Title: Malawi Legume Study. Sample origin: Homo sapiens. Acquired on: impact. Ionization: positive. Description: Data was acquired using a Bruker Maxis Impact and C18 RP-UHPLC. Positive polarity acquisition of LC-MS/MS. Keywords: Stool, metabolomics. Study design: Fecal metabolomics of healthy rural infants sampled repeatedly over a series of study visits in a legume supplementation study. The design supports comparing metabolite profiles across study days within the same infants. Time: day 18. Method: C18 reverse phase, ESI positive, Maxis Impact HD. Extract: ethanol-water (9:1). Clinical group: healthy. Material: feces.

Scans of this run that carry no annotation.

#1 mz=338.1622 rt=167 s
m/z, Abund (%)
89.060, 8.5
101.068, 6.2
108.070, 6.2
120.042, 7.3
191.995, 6.2
201.102, 6.8
229.932, 5.8
269.940, 7.3
272.893, 7.3
295.118, 7.0
320.162, 9.2
336.122, 9.0
336.160, 12.5
338.162, 100.0

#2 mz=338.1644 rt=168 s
m/z, Abund (%)
99.046, 14.7
112.051, 13.5
244.974, 20.2
253.949, 20.2
258.018, 17.8
261.041, 11.7
267.049, 17.2
270.970, 11.7
282.105, 18.4
285.904, 15.3
293.082, 12.9
301.087, 11.7
303.274, 12.9
338.161, 100.0

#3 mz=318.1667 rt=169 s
m/z, Abund (%)
124.077, 6.3
129.052, 7.5
131.066, 6.3
149.062, 16.9
150.093, 21.1
153.091, 7.1
196.101, 8.3
214.014, 8.3
301.158, 9.4
315.662, 6.5
316.164, 8.6
316.202, 8.6
316.664, 6.9
318.167, 100.0

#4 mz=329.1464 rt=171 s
m/z, Abund (%)
85.027, 7.7
86.098, 7.9
134.090, 7.7
149.057, 24.8
192.065, 8.7
209.026, 7.9
226.037, 7.9
240.968, 9.2
253.153, 10.3
283.101, 7.4
295.153, 7.1
319.124, 7.9
319.690, 7.9
329.144, 100.0

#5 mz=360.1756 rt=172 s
m/z, Abund (%)
86.095, 3.6
154.068, 3.9
155.079, 3.2
163.033, 7.0
163.072, 4.2
217.118, 4.9
219.148, 4.2
243.125, 4.3
302.152, 3.2
311.097, 3.8
312.172, 3.5
338.160, 4.2
358.654, 5.5
360.179, 100.0

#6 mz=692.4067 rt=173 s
m/z, Abund (%)
87.041, 6.0
89.058, 11.3
133.084, 12.8
151.098, 8.1
155.070, 21.1
177.111, 10.2
195.119, 6.4
331.181, 7.0
389.357, 6.0
418.441, 6.4
540.669, 7.0
675.384, 13.8
676.383, 10.2
692.404, 100.0

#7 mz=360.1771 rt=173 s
m/z, Abund (%)
89.044, 6.4
111.041, 6.4
122.022, 6.2
122.064, 6.4
144.071, 7.0
163.074, 6.0
197.110, 6.6
228.180, 6.2
299.152, 7.2
314.142, 7.6
338.666, 7.0
357.697, 8.2
358.665, 7.8
360.175, 100.0

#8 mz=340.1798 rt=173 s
m/z, Abund (%)
89.057, 4.6
131.071, 1.7
133.087, 5.0
144.079, 1.7
163.078, 2.1
166.094, 2.1
221.977, 1.8
234.057, 1.4
266.097, 1.4
271.092, 1.8
336.129, 1.6
338.110, 10.6
338.174, 3.3
340.180, 100.0

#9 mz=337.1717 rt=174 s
m/z, Abund (%)
89.058, 15.1
124.076, 24.2
133.083, 7.0
136.078, 20.3
163.031, 6.7
164.072, 72.7
166.092, 10.1
177.113, 6.0
182.082, 100.0
183.084, 6.1
188.102, 7.8
210.117, 8.5
329.186, 6.6
337.170, 52.2

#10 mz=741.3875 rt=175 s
m/z, Abund (%)
124.079, 1.1
133.091, 1.1
147.119, 1.0
193.092, 1.0
356.024, 1.2
387.019, 1.5
433.014, 1.2
496.081, 1.1
552.357, 1.4
562.949, 1.1
664.255, 1.4
710.112, 1.9
738.441, 2.3
741.390, 100.0

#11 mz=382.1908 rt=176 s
m/z, Abund (%)
89.065, 1.8
111.046, 1.8
133.086, 3.3
177.115, 2.8
230.120, 2.1
259.070, 1.9
274.118, 2.1
305.157, 2.5
329.222, 2.6
347.219, 2.7
349.188, 4.1
356.664, 1.9
365.229, 3.4
382.192, 100.0

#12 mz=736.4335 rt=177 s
m/z, Abund (%)
89.058, 20.1
113.061, 17.1
133.086, 41.3
134.091, 21.2
151.097, 11.2
177.112, 44.2
326.895, 11.9
356.939, 11.2
361.319, 11.9
411.505, 11.5
719.392, 39.8
720.408, 13.0
734.358, 13.0
736.428, 100.0

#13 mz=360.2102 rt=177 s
m/z, Abund (%)
89.059, 100.0
131.068, 17.0
133.086, 87.4
144.077, 23.1
166.091, 76.5
173.068, 13.3
175.093, 20.1
177.112, 31.0
188.101, 21.8
207.037, 18.7
210.117, 41.2
297.032, 15.3
351.205, 51.4
351.706, 22.8

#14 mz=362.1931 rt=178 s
m/z, Abund (%)
89.059, 11.3
133.086, 7.1
134.091, 2.8
144.080, 4.5
163.077, 4.2
173.098, 2.1
208.092, 2.2
210.120, 2.2
280.149, 2.5
351.199, 2.9
359.691, 3.2
360.178, 3.1
360.681, 3.0
362.192, 100.0

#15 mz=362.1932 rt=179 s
m/z, Abund (%)
89.058, 4.0
107.072, 4.2
133.090, 6.4
166.081, 3.6
167.093, 4.2
180.101, 6.5
210.120, 4.2
259.168, 3.8
327.194, 3.6
333.180, 3.6
338.173, 3.8
360.244, 5.3
360.688, 6.1
362.192, 100.0

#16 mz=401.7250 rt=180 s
m/z, Abund (%)
86.122, 14.4
89.059, 49.5
133.086, 31.0
177.114, 42.8
190.957, 15.0
208.102, 29.4
219.117, 20.1
251.078, 32.3
274.143, 22.0
347.165, 21.4
349.182, 34.8
382.222, 31.0
393.212, 100.0
394.216, 18.9

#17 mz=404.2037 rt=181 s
m/z, Abund (%)
89.059, 5.8
133.084, 18.8
134.088, 5.4
164.075, 5.8
188.102, 5.6
230.113, 14.3
240.138, 7.9
243.043, 5.4
243.970, 5.6
347.165, 8.9
393.219, 9.6
401.683, 17.5
402.195, 9.2
404.199, 100.0

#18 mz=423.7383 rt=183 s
m/z, Abund (%)
87.042, 28.1
89.059, 100.0
111.044, 21.7
131.067, 25.9
133.084, 52.1
177.114, 26.5
180.994, 21.4
208.102, 23.3
217.108, 21.4
230.115, 31.6
263.150, 26.8
391.192, 26.2
404.244, 24.6
415.231, 66.8

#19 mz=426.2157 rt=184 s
m/z, Abund (%)
89.059, 10.7
177.110, 5.3
199.096, 3.6
225.075, 4.4
252.122, 5.7
304.113, 3.8
327.032, 3.8
331.246, 4.6
352.681, 4.9
415.226, 8.3
416.228, 5.4
423.214, 6.1
423.698, 4.2
426.217, 100.0

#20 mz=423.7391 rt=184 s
m/z, Abund (%)
107.068, 35.7
133.085, 74.5
134.090, 45.9
175.139, 38.8
177.111, 35.7
180.996, 64.3
230.118, 64.3
347.175, 45.9
349.195, 58.2
375.207, 69.4
393.719, 37.8
415.178, 36.7
415.223, 100.0
415.737, 70.4

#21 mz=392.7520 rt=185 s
m/z, Abund (%)
87.049, 10.1
89.060, 100.0
129.071, 10.4
133.086, 65.9
155.100, 24.5
166.090, 12.0
177.114, 55.1
199.129, 13.4
210.120, 10.8
221.136, 14.1
243.155, 14.4
265.169, 9.9
334.950, 9.9
350.727, 14.4

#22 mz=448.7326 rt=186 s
m/z, Abund (%)
89.060, 16.2
133.086, 10.1
207.055, 4.8
252.127, 5.6
308.111, 15.8
349.184, 6.2
399.186, 5.4
419.227, 5.0
437.233, 6.6
437.742, 11.6
445.713, 10.8
446.230, 11.3
447.168, 7.4
448.732, 100.0

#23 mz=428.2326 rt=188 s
m/z, Abund (%)
89.059, 13.1
133.088, 10.5
166.090, 11.7
177.113, 3.9
188.109, 5.7
210.112, 4.6
232.132, 4.5
254.141, 4.8
417.245, 5.8
417.747, 4.4
418.243, 3.6
425.725, 13.3
426.220, 7.5
428.232, 100.0

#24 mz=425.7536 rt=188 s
m/z, Abund (%)
89.060, 100.0
133.086, 54.1
144.078, 21.6
166.092, 47.8
175.098, 14.5
177.112, 45.2
188.105, 69.8
210.118, 40.8
221.139, 12.7
232.129, 20.6
254.146, 27.0
406.253, 20.1
417.243, 92.1
417.747, 28.8

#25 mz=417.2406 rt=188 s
m/z, Abund (%)
89.060, 100.0
133.086, 70.4
144.077, 23.4
166.091, 42.2
177.111, 33.0
188.103, 24.4
199.123, 12.8
210.118, 11.2
221.143, 14.2
232.132, 13.1
254.148, 10.8
284.173, 9.4
407.250, 11.5
417.238, 15.6

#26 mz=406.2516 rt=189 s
m/z, Abund (%)
89.059, 86.9
102.069, 29.7
131.067, 12.3
133.088, 100.0
142.091, 16.6
146.094, 15.5
155.098, 39.8
164.106, 13.1
177.112, 66.2
178.122, 16.1
199.126, 32.4
221.142, 19.1
227.098, 10.9
371.245, 11.4

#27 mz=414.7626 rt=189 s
m/z, Abund (%)
86.100, 7.9
89.060, 100.0
90.063, 24.1
124.079, 16.7
129.060, 8.4
133.086, 70.3
134.066, 7.9
166.090, 26.4
170.023, 8.4
177.110, 21.1
260.122, 10.2
284.206, 8.4
358.884, 7.9
371.688, 9.3

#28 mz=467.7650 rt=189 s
m/z, Abund (%)
87.043, 17.4
89.060, 62.8
133.086, 54.5
177.112, 16.3
196.102, 13.7
230.113, 13.0
252.130, 28.6
437.235, 25.4
448.259, 15.8
448.755, 14.9
459.202, 14.7
459.253, 100.0
459.757, 27.0
460.259, 19.7

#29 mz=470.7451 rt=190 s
m/z, Abund (%)
89.059, 24.4
133.086, 17.6
177.107, 15.6
252.145, 9.0
287.152, 9.2
318.142, 10.8
333.190, 8.1
349.190, 11.7
437.228, 9.3
446.051, 8.2
459.753, 19.6
467.724, 12.8
468.233, 13.0
470.747, 100.0

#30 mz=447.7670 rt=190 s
m/z, Abund (%)
89.059, 76.4
111.046, 18.9
133.087, 54.6
166.093, 43.6
177.114, 37.1
188.107, 46.5
219.124, 26.3
221.143, 26.5
232.130, 22.2
428.266, 17.1
436.783, 17.5
439.255, 100.0
440.251, 27.2
445.220, 27.2
